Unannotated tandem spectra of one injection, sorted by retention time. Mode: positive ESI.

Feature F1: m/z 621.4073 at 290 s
185.941[0.02]
186.960[0.04]
204.969[0.04]
212.910[0.03]
227.922[0.03]
229.918[0.03]
243.936[0.07]
245.931[0.09]
246.916[0.06]
247.927[0.04]
248.913[0.02]
265.936[0.03]
267.938[0.03]
269.929[0.04]
274.927[0.06]
287.942[0.06]
288.926[0.02]
289.938[0.05]
290.932[0.03]
309.950[0.02]
316.935[0.02]
329.954[0.04]
331.942[0.04]
333.940[0.02]
351.952[0.03]
352.934[0.02]
353.952[0.03]
393.961[0.08]
413.967[0.04]
415.969[0.03]
455.980[0.05]
475.982[0.07]
477.981[0.10]
539.997[0.17]
558.015[0.05]
621.407[1.00]

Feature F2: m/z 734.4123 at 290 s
118.068[0.06]
125.070[0.07]
135.109[0.04]
146.055[0.04]
201.095[0.04]
203.114[0.04]
207.077[0.04]
213.153[0.04]
259.107[0.05]
261.114[0.05]
279.818[0.05]
306.111[0.04]
331.157[0.04]
340.963[0.06]
347.847[0.05]
358.138[0.04]
374.873[0.04]
385.096[0.05]
397.240[0.04]
438.211[0.04]
439.229[0.05]
466.207[0.26]
469.038[0.04]
479.449[0.04]
518.625[0.04]
530.175[0.04]
538.304[0.04]
617.627[0.06]
637.044[0.04]
659.662[0.04]
689.033[0.05]
689.398[0.04]
731.315[0.04]
732.357[0.04]
732.401[0.04]
734.414[1.00]

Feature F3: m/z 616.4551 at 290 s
117.088[0.40]
131.072[0.42]
134.081[0.36]
166.089[0.34]
175.135[0.39]
177.111[0.36]
229.913[0.56]
231.972[0.44]
245.934[0.79]
247.928[0.78]
282.117[0.49]
287.940[0.55]
292.214[0.34]
328.004[0.37]
329.947[0.59]
333.155[0.38]
344.150[0.34]
393.960[0.90]
395.225[0.56]
396.948[0.35]
411.990[0.50]
413.232[0.41]
413.986[0.34]
451.267[0.34]
455.980[0.36]
475.984[0.37]
480.197[0.43]
493.193[0.51]
511.197[1.00]
512.208[0.54]
529.174[0.36]
539.994[0.55]
558.018[0.73]
559.358[0.47]
599.423[0.70]
600.408[0.55]

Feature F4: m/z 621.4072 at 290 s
182.965[0.02]
184.963[0.02]
210.908[0.01]
212.910[0.02]
225.921[0.02]
227.928[0.02]
232.920[0.02]
243.935[0.04]
245.932[0.04]
246.915[0.02]
247.928[0.05]
248.914[0.01]
254.920[0.02]
265.942[0.02]
267.938[0.03]
269.930[0.02]
274.931[0.02]
285.948[0.03]
287.947[0.03]
289.936[0.02]
290.923[0.03]
291.934[0.02]
309.948[0.03]
329.953[0.03]
331.948[0.04]
373.958[0.02]
393.963[0.04]
413.968[0.03]
415.961[0.02]
455.981[0.02]
475.986[0.05]
477.983[0.04]
539.997[0.11]
558.006[0.04]
619.395[0.02]
621.409[1.00]

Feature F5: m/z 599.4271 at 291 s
85.097[0.08]
99.077[0.08]
115.073[0.15]
117.090[1.00]
118.092[0.18]
133.085[0.29]
133.912[0.12]
157.117[0.07]
173.103[0.13]
175.131[0.91]
187.121[0.09]
210.115[0.09]
217.170[0.09]
232.125[0.12]
233.170[0.58]
234.042[0.09]
234.177[0.17]
242.138[0.08]
254.079[0.10]
258.097[0.09]
279.166[0.10]
291.216[0.17]
301.003[0.08]
315.146[0.09]
340.052[0.09]
341.303[0.13]
349.249[0.09]
383.098[0.08]
426.090[0.09]
490.145[0.11]
495.172[0.08]
517.001[0.09]
521.852[0.10]
576.001[0.09]
576.428[0.09]
599.431[0.10]

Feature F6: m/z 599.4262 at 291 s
80.054[0.06]
102.058[0.06]
115.072[0.17]
117.088[0.86]
118.091[0.12]
133.078[0.07]
134.086[0.06]
135.102[0.13]
175.129[1.00]
176.132[0.08]
177.109[0.08]
177.128[0.05]
178.105[0.05]
207.048[0.05]
214.109[0.05]
215.203[0.06]
226.903[0.06]
229.147[0.06]
233.169[0.37]
257.184[0.07]
285.100[0.06]
291.212[0.16]
314.916[0.07]
341.301[0.06]
349.256[0.14]
382.262[0.06]
473.198[0.05]
508.740[0.07]
512.771[0.06]
518.745[0.05]
526.971[0.06]
527.908[0.08]
534.005[0.10]
547.037[0.07]
577.459[0.06]
599.429[0.22]

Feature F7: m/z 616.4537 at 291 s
89.060[0.28]
117.086[0.40]
162.052[0.23]
175.129[0.30]
177.110[0.40]
210.914[0.37]
212.913[0.24]
213.965[0.21]
233.169[0.26]
243.941[0.24]
245.141[0.23]
245.934[0.42]
246.921[0.41]
248.913[0.19]
268.914[0.22]
269.932[0.25]
283.836[0.27]
290.920[0.19]
329.956[0.30]
331.951[0.22]
343.128[0.21]
349.170[0.19]
349.257[0.26]
395.219[0.26]
413.228[0.46]
431.246[0.31]
475.986[0.37]
477.989[0.42]
511.192[0.23]
513.210[0.21]
514.210[0.34]
539.990[0.39]
558.005[0.28]
599.402[0.35]
614.249[0.27]
616.453[1.00]

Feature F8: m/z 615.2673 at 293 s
87.047[0.04]
116.960[0.04]
117.089[0.08]
131.043[0.04]
146.088[0.03]
156.082[0.05]
188.101[0.03]
192.876[0.03]
205.141[0.03]
213.964[0.03]
233.168[0.09]
243.135[0.03]
268.110[0.04]
268.910[0.03]
287.122[0.04]
291.217[0.04]
313.149[0.04]
325.124[0.03]
351.196[0.11]
367.255[0.04]
373.257[0.04]
396.185[0.04]
397.176[0.03]
452.215[0.11]
453.247[0.03]
471.233[0.04]
490.576[0.05]
493.181[0.06]
502.177[0.03]
509.227[0.03]
511.204[0.07]
511.248[0.05]
529.592[0.03]
587.273[0.07]
613.350[0.04]
615.269[1.00]

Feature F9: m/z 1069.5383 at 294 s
121.098[0.07]
127.038[0.18]
141.015[0.10]
145.048[0.29]
147.066[0.13]
161.128[0.07]
163.057[0.10]
163.144[0.06]
177.157[0.12]
191.175[0.08]
201.161[0.10]
203.177[0.09]
215.175[0.08]
217.194[0.18]
235.205[0.06]
255.211[0.06]
269.218[0.08]
321.078[0.06]
365.314[0.09]
405.350[0.15]
406.351[0.10]
423.354[1.00]
424.356[0.28]
441.369[0.11]
442.363[0.07]
567.394[0.38]
568.405[0.15]
585.403[0.11]
599.380[0.12]
732.494[0.06]
743.428[0.11]
761.426[0.18]
762.433[0.08]
923.490[0.10]
924.501[0.09]
1069.539[0.16]

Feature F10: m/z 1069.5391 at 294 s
127.036[0.17]
129.051[0.12]
131.084[0.05]
135.114[0.04]
141.015[0.11]
145.046[0.20]
147.063[0.10]
163.056[0.07]
177.161[0.06]
203.175[0.14]
205.153[0.05]
217.191[0.11]
218.195[0.05]
229.191[0.05]
269.223[0.06]
365.318[0.07]
405.344[0.17]
406.352[0.06]
423.354[1.00]
424.361[0.23]
441.358[0.08]
567.392[0.55]
568.400[0.21]
581.382[0.08]
585.406[0.10]
599.399[0.08]
725.411[0.10]
732.468[0.06]
743.416[0.11]
744.429[0.06]
761.444[0.20]
762.436[0.10]
923.488[0.14]
924.484[0.11]
925.483[0.05]
1069.544[0.27]

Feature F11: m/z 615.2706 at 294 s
101.021[0.10]
107.063[0.09]
133.082[0.18]
142.937[0.08]
143.085[0.08]
146.095[0.14]
161.130[0.12]
167.084[0.08]
170.992[0.09]
172.923[0.09]
174.137[0.12]
177.051[0.11]
202.083[0.20]
213.971[0.08]
233.167[0.08]
276.154[0.13]
301.092[0.09]
351.948[0.08]
353.140[0.08]
375.180[0.13]
382.869[0.13]
405.122[0.14]
413.239[0.14]
428.021[0.09]
452.214[0.19]
489.164[0.12]
492.928[0.12]
495.191[0.10]
509.221[0.14]
523.853[0.12]
527.045[0.09]
530.213[0.12]
548.010[0.09]
552.258[0.11]
577.293[0.09]
615.265[1.00]

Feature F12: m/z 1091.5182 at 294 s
85.025[0.05]
86.084[0.04]
147.071[0.04]
185.041[0.04]
217.077[0.04]
263.134[0.03]
273.176[0.04]
316.172[0.06]
326.890[0.03]
330.957[0.04]
331.093[0.08]
333.194[0.03]
361.069[0.04]
391.117[0.03]
445.122[0.06]
448.087[0.06]
487.332[0.05]
489.117[0.04]
507.122[0.33]
508.128[0.10]
519.196[0.03]
560.202[0.04]
560.691[0.03]
573.322[0.04]
657.122[0.05]
681.803[0.04]
800.163[0.03]
863.951[0.04]
868.135[0.05]
888.339[0.04]
989.502[0.06]
1015.514[0.03]
1020.641[0.05]
1046.317[0.04]
1088.486[0.04]
1091.515[1.00]

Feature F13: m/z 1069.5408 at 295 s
85.025[0.13]
127.034[0.06]
129.051[0.08]
141.016[0.16]
145.048[0.48]
147.064[0.10]
159.026[0.11]
163.058[0.06]
177.161[0.12]
189.156[0.06]
191.178[0.09]
201.161[0.11]
203.173[0.16]
205.160[0.08]
205.189[0.07]
217.190[0.07]
219.176[0.08]
365.316[0.07]
405.342[0.18]
406.344[0.08]
423.355[1.00]
424.361[0.18]
441.364[0.12]
549.385[0.10]
567.392[0.45]
568.396[0.19]
581.389[0.07]
582.383[0.08]
585.422[0.12]
599.382[0.11]
731.450[0.09]
743.417[0.10]
761.424[0.07]
923.482[0.13]
924.518[0.11]
1069.537[0.16]

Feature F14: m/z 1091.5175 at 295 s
141.009[0.05]
168.030[0.04]
232.024[0.04]
233.066[0.06]
283.236[0.04]
299.065[0.11]
331.099[0.09]
349.112[0.04]
357.276[0.10]
361.075[0.04]
415.117[0.04]
427.115[0.14]
445.125[0.05]
482.250[0.04]
482.726[0.04]
507.128[0.32]
509.130[0.09]
525.162[0.05]
555.291[0.04]
574.145[0.04]
658.583[0.04]
692.992[0.04]
697.782[0.06]
704.976[0.04]
746.506[0.06]
748.375[0.05]
769.339[0.04]
862.770[0.05]
922.915[0.04]
956.142[0.05]
988.271[0.08]
1017.440[0.04]
1023.626[0.04]
1030.327[0.04]
1078.485[0.05]
1091.521[1.00]

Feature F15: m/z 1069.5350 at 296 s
145.047[0.44]
146.049[0.12]
161.128[0.12]
163.055[0.12]
163.147[0.10]
175.145[0.10]
177.159[0.10]
189.171[0.10]
201.157[0.08]
203.173[0.08]
217.189[0.09]
257.220[0.11]
297.252[0.08]
313.251[0.12]
339.094[0.10]
405.343[0.49]
423.356[1.00]
424.361[0.31]
425.367[0.09]
441.367[0.15]
549.380[0.12]
567.397[0.52]
568.403[0.34]
581.378[0.13]
585.402[0.17]
586.406[0.11]
599.381[0.15]
725.423[0.10]
743.426[0.18]
761.435[0.27]
762.408[0.09]
763.449[0.08]
907.500[0.10]
923.488[0.19]
924.470[0.14]
1069.535[0.46]

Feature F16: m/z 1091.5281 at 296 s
85.025[0.08]
136.072[0.06]
182.049[0.06]
182.168[0.08]
185.040[0.09]
196.072[0.06]
227.178[0.07]
234.016[0.07]
242.950[0.06]
249.081[0.06]
283.029[0.07]
356.205[0.06]
379.072[0.07]
412.238[0.06]
445.105[0.08]
496.499[0.12]
499.708[0.07]
507.131[0.29]
510.877[0.06]
521.537[0.09]
554.519[0.06]
581.923[0.06]
587.455[0.07]
640.263[0.06]
646.681[0.07]
698.224[0.06]
778.590[0.08]
868.779[0.07]
979.293[0.06]
991.525[0.06]
997.326[0.10]
1026.003[0.06]
1029.910[0.07]
1049.054[0.06]
1051.759[0.07]
1091.514[1.00]

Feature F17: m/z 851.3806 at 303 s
115.052[0.07]
119.085[0.08]
133.080[0.08]
155.092[0.10]
199.120[0.09]
256.117[0.08]
269.014[0.08]
272.823[0.07]
273.028[0.11]
339.920[0.08]
341.087[0.07]
368.287[0.06]
378.178[0.09]
394.115[0.08]
434.982[0.08]
437.188[1.00]
438.188[0.08]
439.259[0.08]
546.189[0.08]
549.018[0.07]
555.355[0.08]
557.798[0.09]
571.288[0.08]
585.757[0.08]
603.256[0.07]
631.242[0.09]
651.167[0.09]
708.877[0.10]
737.434[0.07]
748.520[0.09]
764.510[0.08]
771.346[0.08]
783.928[0.10]
802.791[0.09]
823.038[0.07]
824.713[0.07]

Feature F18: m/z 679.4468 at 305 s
117.098[0.11]
130.052[0.11]
136.916[0.09]
144.072[0.09]
148.072[0.07]
155.087[0.07]
178.126[0.08]
180.096[0.07]
212.135[0.09]
236.018[0.07]
247.075[0.08]
289.014[0.08]
294.978[0.07]
336.148[0.08]
338.098[0.13]
340.124[0.09]
368.165[0.10]
369.108[0.07]
411.913[0.07]
428.172[0.13]
437.289[0.07]
447.975[0.08]
474.844[0.07]
475.232[0.07]
478.448[0.08]
569.006[0.07]
586.014[0.07]
601.956[0.10]
618.114[0.06]
620.032[0.08]
628.990[0.09]
646.981[0.08]
656.898[0.06]
677.254[0.08]
677.438[0.12]
679.448[1.00]

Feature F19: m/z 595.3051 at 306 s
118.065[0.17]
133.090[0.12]
137.137[0.11]
146.059[0.55]
147.060[0.16]
155.140[0.20]
162.055[0.28]
165.050[0.12]
175.099[0.14]
180.100[0.26]
182.079[0.15]
193.095[0.17]
203.080[1.00]
204.083[0.19]
208.056[0.20]
212.163[0.15]
219.078[0.20]
223.074[0.37]
229.810[0.17]
236.098[0.22]
239.096[0.19]
247.071[0.11]
265.082[0.13]
303.170[0.38]
327.124[0.19]
331.238[0.43]
339.136[0.14]
343.156[0.18]
356.177[0.13]
384.150[0.46]
385.151[0.21]
414.226[0.22]
588.307[0.14]
591.889[0.12]
592.318[0.17]
593.347[0.16]

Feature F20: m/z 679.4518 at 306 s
147.115[0.02]
170.996[0.02]
177.110[0.02]
204.025[0.03]
209.190[0.02]
231.090[0.02]
245.118[0.03]
275.026[0.02]
289.056[0.02]
299.145[0.02]
309.169[0.03]
310.051[0.03]
363.087[0.02]
365.126[0.03]
365.861[0.03]
372.935[0.02]
382.867[0.03]
390.253[0.02]
453.113[0.03]
483.779[0.03]
494.975[0.03]
505.364[0.02]
522.455[0.02]
536.521[0.02]
578.643[0.02]
581.154[0.03]
601.043[0.02]
605.717[0.03]
622.055[0.03]
639.257[0.02]
642.034[0.02]
649.003[0.03]
651.261[0.03]
653.958[0.02]
677.250[0.02]
679.451[1.00]

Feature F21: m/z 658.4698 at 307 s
115.074[0.12]
117.089[1.00]
118.094[0.20]
123.111[0.06]
133.086[0.07]
136.920[0.10]
154.014[0.06]
168.100[0.06]
175.131[0.42]
176.136[0.09]
178.887[0.06]
201.127[0.06]
213.009[0.07]
216.099[0.06]
219.119[0.06]
233.175[0.23]
234.174[0.08]
235.088[0.08]
242.922[0.07]
291.210[0.33]
292.219[0.06]
299.142[0.06]
317.111[0.06]
321.082[0.06]
332.105[0.08]
337.096[0.08]
349.243[0.11]
395.160[0.07]
446.744[0.06]
464.001[0.08]
500.961[0.07]
516.022[0.08]
517.341[0.06]
522.522[0.08]
575.000[0.06]
608.988[0.08]

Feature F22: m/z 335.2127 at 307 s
87.071[0.21]
104.027[0.15]
132.080[0.10]
132.971[0.14]
149.057[0.10]
151.093[0.16]
218.040[0.13]
273.061[0.17]
274.117[0.11]
280.184[0.13]
287.138[0.17]
295.126[0.12]
299.979[0.12]
307.119[0.21]
314.096[0.18]
326.138[0.43]
331.213[0.19]
333.139[0.16]
333.202[0.16]
335.216[1.00]

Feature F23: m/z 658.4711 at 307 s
99.077[0.08]
115.060[0.07]
117.090[0.68]
133.086[0.07]
168.108[0.08]
175.131[1.00]
176.136[0.11]
191.143[0.06]
230.847[0.06]
233.173[0.34]
234.174[0.21]
260.006[0.07]
276.133[0.11]
277.170[0.09]
288.959[0.07]
291.213[0.20]
309.218[0.06]
337.238[0.06]
344.183[0.06]
349.250[0.10]
361.050[0.06]
383.262[0.07]
391.173[0.06]
397.238[0.06]
439.364[0.07]
493.982[0.07]
525.271[0.06]
584.994[0.06]
601.924[0.06]
612.981[0.07]
625.258[0.06]
625.387[0.07]
640.096[0.08]
641.353[0.09]
647.351[0.06]
658.463[0.15]

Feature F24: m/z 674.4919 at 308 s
117.088[0.91]
132.094[0.20]
177.089[0.16]
188.094[0.23]
190.122[0.20]
221.146[0.26]
233.178[0.19]
240.169[0.18]
241.068[0.17]
255.926[0.19]
264.940[0.26]
265.823[0.34]
271.996[0.17]
279.126[0.17]
297.024[0.17]
299.959[0.21]
326.962[0.17]
349.181[0.23]
349.251[0.17]
402.149[0.24]
407.293[0.18]
455.271[0.16]
464.075[0.25]
509.111[0.27]
569.579[0.21]
572.487[0.22]
576.230[0.25]
581.488[0.20]
582.463[0.39]
614.884[0.17]
626.084[0.22]
633.926[0.26]
657.465[0.54]
658.957[0.17]
663.764[0.17]
674.491[1.00]

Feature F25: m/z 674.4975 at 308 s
98.064[0.09]
117.091[0.44]
127.042[0.17]
155.041[0.07]
175.127[0.10]
176.130[0.09]
243.998[0.09]
255.035[0.09]
259.145[0.08]
260.154[0.10]
291.031[0.10]
291.207[0.11]
297.116[0.07]
329.067[0.08]
351.178[0.07]
364.881[0.08]
401.109[0.10]
407.297[0.13]
436.064[0.08]
458.880[0.11]
489.706[0.08]
507.213[0.12]
553.218[0.09]
621.366[0.07]
636.640[0.09]
637.008[0.08]
651.995[0.08]
653.987[0.08]
654.331[0.13]
657.476[0.20]
659.468[0.12]
660.029[0.13]
671.356[0.08]
672.443[0.08]
674.494[1.00]

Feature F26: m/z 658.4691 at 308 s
101.092[0.09]
117.090[1.00]
135.079[0.05]
146.095[0.05]
169.102[0.05]
173.094[0.05]
175.132[0.73]
220.076[0.05]
223.906[0.04]
229.938[0.04]
233.174[0.14]
234.171[0.04]
240.112[0.05]
267.052[0.05]
291.212[0.10]
292.220[0.06]
330.165[0.06]
349.193[0.04]
353.197[0.04]
359.114[0.05]
362.921[0.05]
367.257[0.10]
405.944[0.05]
407.311[0.04]
411.133[0.05]
428.496[0.05]
451.893[0.05]
521.108[0.06]
558.945[0.04]
578.656[0.05]
658.468[0.09]

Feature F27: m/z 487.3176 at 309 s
123.039[0.08]
133.965[0.06]
140.988[0.06]
158.014[0.07]
162.111[0.32]
173.127[0.07]
178.150[0.05]
212.055[0.07]
240.995[0.06]
252.923[0.06]
269.120[0.06]
301.160[0.08]
305.952[0.06]
313.268[0.09]
326.848[0.07]
328.951[0.06]
336.346[0.06]
352.136[0.07]
357.124[0.09]
359.097[0.09]
372.892[0.06]
382.034[0.13]
402.266[0.08]
408.229[0.08]
411.182[0.06]
412.000[0.06]
424.882[0.06]
427.207[0.06]
437.159[0.06]
446.981[0.09]
463.293[0.07]
467.246[0.07]
485.187[0.07]
485.259[0.07]
485.302[0.08]
487.316[1.00]

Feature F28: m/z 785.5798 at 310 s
357.273[1.00]
358.276[0.26]
375.283[0.14]

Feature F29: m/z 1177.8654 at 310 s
357.273[1.00]
358.277[0.25]
375.284[0.10]
785.580[0.32]
786.583[0.18]
787.586[0.05]

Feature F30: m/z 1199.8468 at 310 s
357.273[0.14]
358.276[0.04]
415.275[1.00]
416.278[0.24]
417.282[0.05]
433.285[0.30]
434.287[0.07]
449.249[0.04]
807.561[0.20]
808.564[0.10]

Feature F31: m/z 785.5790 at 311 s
357.273[1.00]
358.277[0.26]
375.283[0.15]
376.286[0.04]

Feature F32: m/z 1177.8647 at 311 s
357.273[1.00]
358.277[0.26]
375.283[0.09]
785.580[0.23]
786.583[0.12]

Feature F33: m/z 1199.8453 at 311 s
357.273[0.14]
415.275[1.00]
416.279[0.22]
433.286[0.29]
434.288[0.06]
805.054[0.05]
807.563[0.35]
808.567[0.16]

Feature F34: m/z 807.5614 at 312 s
357.275[0.22]
358.272[0.05]
415.276[1.00]
416.282[0.32]
431.235[0.04]
433.285[0.45]
434.293[0.14]
449.251[0.09]
450.250[0.06]
467.262[0.05]
805.511[0.04]
807.568[0.06]

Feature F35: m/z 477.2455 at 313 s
98.985[0.06]
119.030[0.09]
161.107[0.08]
241.990[0.06]
282.836[0.09]
295.091[0.09]
299.134[0.06]
313.123[0.06]
344.106[0.07]
347.159[0.10]
357.274[0.16]
369.141[0.06]
381.086[0.10]
382.067[0.08]
393.754[0.07]
395.221[0.11]
396.220[0.09]
397.204[0.09]
410.856[0.07]
411.240[0.06]
414.233[0.09]
415.273[0.15]
416.035[0.11]
428.364[0.07]
431.168[0.08]
431.243[0.54]
432.240[0.10]
446.711[0.08]
449.249[1.00]
450.258[0.45]
451.259[0.23]
466.179[0.07]
467.258[0.28]
469.274[0.06]
474.247[0.08]
475.369[0.08]

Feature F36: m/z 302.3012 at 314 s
117.068[0.08]
117.995[0.07]
119.087[0.08]
124.075[0.09]
136.117[0.11]
149.059[0.10]
172.974[0.08]
180.011[0.06]
180.100[0.13]
194.101[0.09]
211.013[0.07]
251.072[0.13]
254.113[0.07]
254.990[0.08]
257.033[0.09]
257.150[0.07]
285.170[0.07]
292.176[0.07]
300.280[0.07]
302.300[1.00]

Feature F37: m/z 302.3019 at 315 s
83.086[0.04]
88.036[0.04]
88.073[0.11]
97.985[0.04]
116.921[0.04]
132.085[0.06]
141.020[0.04]
157.117[0.03]
163.013[0.05]
188.991[0.04]
201.121[0.08]
202.009[0.03]
217.030[0.03]
241.162[0.04]
249.101[0.04]
258.255[0.04]
263.902[0.04]
269.109[0.04]
278.048[0.06]
284.299[0.06]
302.302[1.00]

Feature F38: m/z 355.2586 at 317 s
81.066[0.13]
95.086[0.26]
109.099[0.09]
118.076[0.09]
121.099[0.23]
133.031[0.09]
133.100[0.26]
159.094[0.10]
161.129[0.20]
173.127[0.24]
175.144[0.16]
181.121[0.16]
183.112[0.10]
187.141[0.16]
193.120[0.10]
195.110[0.14]
197.010[0.10]
207.136[0.14]
213.128[0.12]
241.194[0.18]
247.162[0.13]
254.166[0.10]
257.218[0.12]
267.209[0.15]
275.180[0.10]
296.099[0.10]
299.196[0.10]
301.222[0.11]
302.908[0.10]
306.117[0.10]
307.192[0.11]
319.237[0.13]
337.254[0.28]
338.255[0.16]
339.266[0.10]
355.259[1.00]

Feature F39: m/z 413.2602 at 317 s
81.066[0.05]
119.083[0.08]
121.098[0.05]
125.039[0.04]
136.120[0.05]
159.115[0.14]
166.091[0.05]
185.099[0.04]
210.939[0.03]
239.087[0.05]
244.906[0.05]
253.191[0.04]
265.029[0.05]
276.984[0.05]
278.170[0.05]
279.212[0.04]
281.135[0.07]
318.680[0.03]
338.226[0.04]
355.252[0.10]
356.182[0.04]
356.276[0.03]
359.014[0.05]
361.003[0.05]
361.234[0.04]
370.113[0.05]
371.074[0.04]
373.263[0.03]
375.051[0.04]
382.013[0.04]
382.697[0.05]
389.008[0.03]
402.248[0.04]
405.209[0.04]
411.175[0.04]
413.260[1.00]

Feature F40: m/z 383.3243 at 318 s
81.068[0.17]
107.086[0.06]
121.102[0.13]
123.055[0.07]
123.111[0.07]
124.122[0.11]
133.101[0.08]
158.058[0.06]
161.132[0.09]
175.143[0.07]
177.160[0.09]
188.153[0.06]
189.159[0.06]
201.157[0.05]
203.176[0.09]
215.178[0.07]
233.105[0.06]
241.942[0.05]
243.007[0.07]
255.083[0.05]
255.213[0.08]
257.229[0.09]
262.162[0.07]
275.205[0.05]
283.243[0.07]
284.861[0.07]
287.238[0.05]
297.959[0.05]
349.284[0.05]
360.415[0.05]
361.011[0.09]
365.315[0.09]
370.025[0.06]
371.102[0.05]
381.238[0.07]
383.323[1.00]

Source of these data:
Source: Homo sapiens
Instrument: impact
Method: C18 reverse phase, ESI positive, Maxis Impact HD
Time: day 18
Material: feces
Clinical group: healthy
Extract: ethanol-water (9:1)
Dataset: Malawi Legume Study
